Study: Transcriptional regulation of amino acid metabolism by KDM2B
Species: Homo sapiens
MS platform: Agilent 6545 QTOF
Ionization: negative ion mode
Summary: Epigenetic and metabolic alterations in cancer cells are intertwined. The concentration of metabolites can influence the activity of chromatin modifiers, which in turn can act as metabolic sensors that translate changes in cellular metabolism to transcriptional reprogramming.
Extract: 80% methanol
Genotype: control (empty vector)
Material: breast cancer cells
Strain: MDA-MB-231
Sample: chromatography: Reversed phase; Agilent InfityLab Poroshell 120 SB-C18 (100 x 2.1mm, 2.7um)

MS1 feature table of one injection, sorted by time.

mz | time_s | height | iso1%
578.870 | 63 | 1.2e5 | -
236.960 | 63 | 1.1e5 | -
585.889 | 63 | 9.8e4 | -
569.906 | 63 | 6.2e4 | -
789.852 | 64 | 3.4e5 | -
906.841 | 64 | 3.4e5 | -
786.841 | 64 | 3.3e5 | 39
857.839 | 64 | 3.1e5 | -
653.874 | 64 | 2.8e5 | -
854.828 | 64 | 2.8e5 | -
611.894 | 64 | 2.7e5 | -
782.363 | 64 | 2.0e5 | 84
974.828 | 64 | 1.9e5 | -
714.376 | 64 | 1.9e5 | -
816.357 | 64 | 1.7e5 | 136
1042.814 | 64 | 1.7e5 | -
722.365 | 64 | 1.5e5 | -
922.815 | 64 | 1.5e5 | -
1062.801 | 64 | 1.4e5 | -
831.832 | 64 | 1.3e5 | -
512.944 | 64 | 1.3e5 | -
646.390 | 64 | 1.2e5 | -
688.371 | 64 | 1.1e5 | -
1016.811 | 64 | 1.1e5 | -
646.858 | 64 | 1.0e5 | -
908.841 | 64 | 6.9e4 | -
849.850 | 64 | 3.6e5 | -
691.380 | 64 | 3.5e5 | -
823.845 | 64 | 3.3e5 | -
686.896 | 64 | 2.9e5 | -
759.871 | 64 | 1.7e5 | -
797.840 | 64 | 1.5e5 | -
827.856 | 64 | 1.4e5 | -
756.357 | 64 | 1.3e5 | -
865.826 | 64 | 1.3e5 | -
695.857 | 64 | 1.2e5 | -
862.850 | 64 | 1.0e5 | -
1130.789 | 64 | 9.1e4 | -
196.946 | 65 | 1.4e5 | -
535.645 | 69 | 1.9e5 | -
436.718 | 69 | 1.1e5 | -
686.539 | 70 | 3.2e5 | -
379.743 | 70 | 3.2e5 | -
702.533 | 70 | 3.1e5 | -
553.611 | 70 | 3.1e5 | -
600.591 | 70 | 2.8e5 | -
669.526 | 70 | 2.2e5 | -
718.504 | 70 | 2.1e5 | -
692.483 | 70 | 1.9e5 | -
407.714 | 70 | 1.9e5 | -
548.640 | 70 | 1.7e5 | -
639.548 | 70 | 1.5e5 | -
836.420 | 70 | 1.2e5 | -
310.798 | 70 | 1.2e5 | -
148.949 | 70 | 9.2e4 | -
602.587 | 71 | 3.7e5 | -
414.735 | 71 | 3.7e5 | -
812.395 | 71 | 3.7e5 | -
380.741 | 71 | 3.6e5 | -
804.451 | 71 | 3.6e5 | -
493.654 | 71 | 3.4e5 | -
495.650 | 71 | 3.4e5 | -
634.525 | 71 | 3.4e5 | -
542.631 | 71 | 3.3e5 | -
581.591 | 71 | 2.9e5 | -
658.555 | 71 | 2.9e5 | -
660.549 | 71 | 2.8e5 | -
688.536 | 71 | 2.7e5 | -
591.568 | 71 | 2.6e5 | -
611.567 | 71 | 2.5e5 | -
694.480 | 71 | 2.5e5 | -
640.607 | 71 | 2.4e5 | -
499.677 | 71 | 2.3e5 | -
426.714 | 71 | 2.3e5 | -
465.672 | 71 | 2.3e5 | -
550.615 | 71 | 2.3e5 | -
525.630 | 71 | 2.3e5 | -
700.537 | 71 | 2.2e5 | -
118.929 | 71 | 2.2e5 | -
778.454 | 71 | 2.2e5 | -
647.531 | 71 | 2.1e5 | -
760.493 | 71 | 2.1e5 | -
351.762 | 71 | 2.1e5 | -
736.466 | 71 | 2.0e5 | -
612.569 | 71 | 1.9e5 | -
597.560 | 71 | 1.9e5 | -
657.513 | 71 | 1.9e5 | -
540.638 | 71 | 1.7e5 | -
378.744 | 71 | 1.7e5 | -
507.664 | 71 | 1.6e5 | -
300.749 | 71 | 1.4e5 | -
349.764 | 71 | 1.4e5 | -
786.443 | 71 | 1.1e5 | -
308.802 | 71 | 1.1e5 | -
858.420 | 71 | 1.1e5 | -
366.760 | 71 | 9.0e4 | -
513.647 | 71 | 3.7e5 | -
604.583 | 71 | 3.5e5 | -
487.664 | 71 | 3.4e5 | 47
492.655 | 71 | 3.3e5 | -
603.581 | 71 | 3.2e5 | -
790.430 | 71 | 3.2e5 | -
720.500 | 71 | 3.1e5 | -
633.559 | 71 | 3.1e5 | -
814.391 | 71 | 3.1e5 | -
483.670 | 71 | 3.0e5 | -
368.751 | 71 | 3.0e5 | -
557.636 | 71 | 2.8e5 | -
521.634 | 71 | 2.8e5 | -
405.717 | 71 | 2.8e5 | -
367.752 | 71 | 2.7e5 | -
494.811 | 71 | 2.6e5 | -
497.680 | 71 | 2.5e5 | -
610.570 | 71 | 2.5e5 | -
531.615 | 71 | 2.4e5 | -
615.594 | 71 | 2.3e5 | -
575.602 | 71 | 2.1e5 | -
509.825 | 71 | 1.8e5 | -
258.892 | 71 | 1.7e5 | -
706.575 | 71 | 1.6e5 | -
583.588 | 71 | 1.6e5 | -
555.637 | 71 | 1.6e5 | -
614.595 | 71 | 1.5e5 | -
463.675 | 71 | 1.3e5 | -
569.782 | 71 | 1.3e5 | -
377.736 | 71 | 1.1e5 | -
239.924 | 72 | 2.6e5 | -
391.912 | 72 | 2.5e5 | -
335.950 | 72 | 2.4e5 | -
189.988 | 72 | 2.4e5 | -
451.867 | 72 | 2.3e5 | -
297.883 | 72 | 2.2e5 | -
176.008 | 72 | 2.1e5 | -
430.727 | 72 | 2.0e5 | -
238.863 | 72 | 1.4e5 | -
355.842 | 72 | 1.4e5 | -
183.962 | 73 | 3.4e5 | -
380.938 | 73 | 3.3e5 | -
183.035 | 73 | 3.2e5 | -
275.994 | 73 | 2.8e5 | -
511.870 | 73 | 2.6e5 | -
455.909 | 73 | 2.5e5 | -
277.991 | 73 | 2.4e5 | -
637.736 | 73 | 2.2e5 | -
499.837 | 73 | 2.1e5 | -
513.868 | 73 | 1.9e5 | -
347.942 | 73 | 3.5e5 | -
294.069 | 73 | 3.3e5 | -
230.858 | 73 | 3.2e5 | -
395.953 | 73 | 2.8e5 | -
453.912 | 73 | 2.5e5 | -
441.878 | 73 | 2.4e5 | -
439.881 | 73 | 2.4e5 | -
299.919 | 73 | 2.0e5 | -
397.950 | 73 | 1.9e5 | -
583.819 | 73 | 1.9e5 | -
442.938 | 73 | 1.7e5 | -
641.778 | 73 | 1.4e5 | -
469.990 | 73 | 1.2e5 | -
419.878 | 73 | 1.2e5 | -
193.998 | 73 | 1.1e5 | -
354.073 | 74 | 3.6e5 | -
445.919 | 74 | 3.2e5 | -
501.881 | 74 | 3.1e5 | -
523.862 | 74 | 3.1e5 | -
572.763 | 74 | 2.9e5 | -
286.060 | 74 | 2.9e5 | -
585.862 | 74 | 2.6e5 | -
527.904 | 74 | 2.6e5 | -
172.898 | 74 | 2.6e5 | -
232.902 | 74 | 2.6e5 | -
256.876 | 74 | 2.6e5 | -
435.039 | 74 | 2.6e5 | -
454.951 | 74 | 2.5e5 | -
342.874 | 74 | 2.5e5 | -
525.860 | 74 | 2.4e5 | -
563.880 | 74 | 2.4e5 | -
337.994 | 74 | 2.4e5 | -
378.013 | 74 | 2.3e5 | -
406.779 | 74 | 2.3e5 | -
421.940 | 74 | 2.1e5 | -
350.031 | 74 | 2.1e5 | -
316.012 | 74 | 2.0e5 | -
541.900 | 74 | 1.9e5 | -
189.034 | 74 | 1.9e5 | -
628.677 | 74 | 1.9e5 | -
503.879 | 74 | 1.9e5 | -
247.057 | 74 | 1.8e5 | -
412.031 | 74 | 1.8e5 | -
435.972 | 74 | 1.7e5 | -
430.823 | 74 | 1.7e5 | -
643.822 | 74 | 1.7e5 | -
467.901 | 74 | 1.7e5 | -
512.908 | 74 | 1.7e5 | -
647.865 | 74 | 1.6e5 | -
306.968 | 74 | 1.5e5 | -
474.786 | 74 | 1.5e5 | -
221.984 | 74 | 1.4e5 | -
621.841 | 74 | 1.4e5 | -
345.089 | 74 | 1.4e5 | -
457.022 | 74 | 1.4e5 | -
630.675 | 74 | 1.3e5 | -
516.802 | 74 | 1.3e5 | -
561.837 | 74 | 1.3e5 | -
212.023 | 74 | 1.2e5 | -
559.840 | 74 | 1.2e5 | -
373.040 | 74 | 1.1e5 | -
594.744 | 74 | 1.1e5 | -
316.910 | 74 | 1.1e5 | -
290.861 | 75 | 3.6e5 | -
554.824 | 75 | 3.4e5 | -
348.820 | 75 | 3.4e5 | -
225.061 | 75 | 3.0e5 | -
574.760 | 75 | 2.6e5 | -
372.864 | 75 | 2.6e5 | -
570.720 | 75 | 2.5e5 | -
408.776 | 75 | 2.4e5 | -
171.005 | 75 | 2.0e5 | -
634.765 | 75 | 1.9e5 | -
492.824 | 75 | 1.8e5 | -
867.975 | 75 | 1.5e5 | -
516.950 | 75 | 1.5e5 | -
339.937 | 75 | 1.4e5 | -
416.828 | 75 | 1.3e5 | -
696.763 | 75 | 1.3e5 | -
304.944 | 75 | 1.3e5 | -
476.784 | 75 | 1.3e5 | -
152.001 | 75 | 1.2e5 | -
373.971 | 75 | 1.1e5 | -
365.073 | 75 | 1.1e5 | -
199.018 | 75 | 1.0e5 | -
925.933 | 75 | 9.9e4 | -
405.091 | 75 | 9.8e4 | -
286.934 | 75 | 9.6e4 | -
626.681 | 75 | 9.2e4 | -
379.083 | 75 | 7.9e4 | -
197.022 | 75 | 2.5e5 | -
195.991 | 75 | 2.1e5 | -
414.784 | 75 | 1.9e5 | -
428.058 | 75 | 1.9e5 | -
704.052 | 75 | 1.5e5 | -
845.992 | 75 | 1.4e5 | -
537.857 | 75 | 1.3e5 | -
632.719 | 75 | 1.3e5 | -
190.904 | 75 | 1.2e5 | -
824.010 | 75 | 1.1e5 | -
511.451 | 75 | 1.1e5 | -
368.054 | 75 | 1.1e5 | -
692.721 | 75 | 1.1e5 | -
540.431 | 75 | 8.7e4 | -
656.075 | 75 | 8.6e4 | -
544.936 | 75 | 7.8e4 | -
486.016 | 75 | 7.5e4 | -
521.971 | 75 | 7.2e4 | -
538.410 | 75 | 6.7e4 | -
346.072 | 75 | 6.5e4 | -
287.052 | 76 | 2.4e5 | -
377.086 | 76 | 2.2e5 | -
406.075 | 76 | 2.1e5 | -
542.451 | 76 | 9.0e4 | -
571.431 | 76 | 8.5e4 | -
288.950 | 76 | 7.7e4 | -
480.451 | 76 | 7.5e4 | -
600.411 | 76 | 7.4e4 | -
131.034 | 76 | 7.2e4 | -
166.038 | 77 | 3.5e5 | -
190.071 | 77 | 3.3e5 | -
233.078 | 77 | 3.1e5 | -
805.976 | 77 | 2.1e5 | 19
226.949 | 77 | 1.1e5 | -
267.963 | 77 | 1.0e5 | -
424.017 | 77 | 9.9e4 | -
509.430 | 77 | 8.4e4 | -
281.956 | 77 | 7.8e4 | -
308.916 | 77 | 7.6e4 | -
326.927 | 77 | 7.1e4 | -
272.000 | 77 | 7.1e4 | -
480.930 | 77 | 3.9e4 | -
164.835 | 77 | 3.4e5 | -
344.076 | 77 | 2.0e5 | -
193.815 | 77 | 1.7e5 | -
224.933 | 77 | 1.1e5 | -
510.429 | 77 | 9.7e4 | -
468.701 | 77 | 9.4e4 | -
458.948 | 77 | 7.2e4 | -
459.970 | 77 | 6.8e4 | -
158.845 | 77 | 6.7e4 | -
539.910 | 77 | 5.8e4 | -
622.592 | 77 | 4.9e4 | -
169.833 | 77 | 4.6e4 | -
921.893 | 77 | 4.0e4 | -
201.801 | 78 | 2.8e5 | -
191.019 | 78 | 1.2e5 | -
283.079 | 78 | 1.2e5 | -
412.739 | 78 | 1.1e5 | -
318.059 | 78 | 1.1e5 | -
354.780 | 78 | 9.3e4 | -
865.930 | 78 | 7.9e4 | -
240.002 | 78 | 6.0e4 | -
399.751 | 78 | 5.1e4 | -
167.836 | 78 | 5.0e4 | -
200.056 | 78 | 4.7e4 | -
677.046 | 78 | 4.2e4 | -
149.044 | 79 | 2.4e5 | -
444.674 | 79 | 2.1e5 | -
234.992 | 79 | 2.0e5 | -
178.036 | 79 | 1.8e5 | -
863.932 | 79 | 1.3e5 | -
209.023 | 79 | 9.6e4 | -
292.951 | 79 | 8.9e4 | -
294.949 | 79 | 8.8e4 | -
269.055 | 79 | 8.5e4 | -
406.731 | 79 | 8.3e4 | -
528.657 | 79 | 8.0e4 | -
289.070 | 79 | 7.8e4 | -
236.989 | 79 | 7.5e4 | -
586.616 | 79 | 6.0e4 | -
558.595 | 79 | 5.6e4 | -
538.888 | 79 | 4.3e4 | -
426.716 | 79 | 4.2e4 | -
498.639 | 79 | 3.6e4 | -
286.772 | 79 | 1.9e5 | -
274.105 | 79 | 1.2e5 | -
408.745 | 79 | 9.5e4 | -
246.916 | 79 | 8.4e4 | -
338.786 | 79 | 8.1e4 | -
348.772 | 79 | 6.9e4 | -
369.000 | 79 | 5.6e4 | -
584.619 | 79 | 4.7e4 | -
597.367 | 79 | 4.7e4 | -
360.971 | 80 | 2.1e5 | -
502.634 | 80 | 1.4e5 | -
425.081 | 80 | 1.2e5 | -
861.888 | 80 | 9.9e4 | -
508.409 | 80 | 9.2e4 | -
470.698 | 80 | 8.3e4 | -
562.589 | 80 | 7.7e4 | -
566.367 | 80 | 7.3e4 | -
577.357 | 80 | 5.8e4 | -
447.063 | 80 | 5.6e4 | -
923.888 | 80 | 5.4e4 | -
518.607 | 80 | 5.2e4 | -
578.357 | 80 | 5.1e4 | -
484.933 | 80 | 5.0e4 | -
564.347 | 80 | 4.3e4 | -
606.337 | 80 | 4.3e4 | -
598.366 | 80 | 3.9e4 | -
607.544 | 80 | 3.8e4 | -
578.563 | 80 | 3.6e4 | -
261.073 | 81 | 2.6e5 | -
424.978 | 81 | 2.2e5 | -
801.933 | 81 | 1.8e5 | 22
205.839 | 81 | 1.8e5 | -
207.836 | 81 | 1.3e5 | -
500.636 | 81 | 1.2e5 | -
657.037 | 81 | 1.1e5 | 45
522.953 | 81 | 1.0e5 | -
701.990 | 81 | 8.2e4 | -
539.409 | 81 | 8.2e4 | -
644.031 | 81 | 7.8e4 | -
479.429 | 81 | 7.6e4 | -
707.996 | 81 | 7.4e4 | -
202.071 | 81 | 7.0e4 | -
859.894 | 81 | 6.9e4 | -
506.387 | 81 | 6.9e4 | -
717.019 | 81 | 6.7e4 | -
249.992 | 81 | 6.4e4 | -
568.388 | 81 | 6.3e4 | -
460.648 | 81 | 6.0e4 | -
209.833 | 81 | 5.5e4 | -
542.892 | 81 | 5.4e4 | -
565.345 | 81 | 5.3e4 | -
644.575 | 81 | 5.1e4 | -
594.324 | 81 | 5.1e4 | 55
407.031 | 81 | 5.0e4 | -
598.851 | 81 | 4.4e4 | -
919.848 | 81 | 4.2e4 | -
439.721 | 81 | 3.8e4 | -
579.356 | 81 | 3.6e4 | -
140.912 | 82 | 1.7e5 | -
482.935 | 82 | 1.4e5 | -
460.954 | 82 | 1.3e5 | -
336.788 | 82 | 1.2e5 | -
628.559 | 82 | 8.9e4 | -
537.387 | 82 | 8.8e4 | -
470.982 | 82 | 8.5e4 | -
418.929 | 82 | 8.0e4 | -
539.140 | 82 | 8.0e4 | -
644.990 | 82 | 8.0e4 | -
418.113 | 82 | 7.7e4 | -
114.055 | 82 | 7.4e4 | -
402.689 | 82 | 7.1e4 | -
540.895 | 82 | 7.1e4 | -
119.946 | 82 | 6.9e4 | -
507.387 | 82 | 6.0e4 | -
536.366 | 82 | 5.9e4 | -
409.076 | 82 | 5.6e4 | -
458.651 | 82 | 4.7e4 | -
580.166 | 82 | 4.4e4 | -
462.952 | 82 | 4.2e4 | -
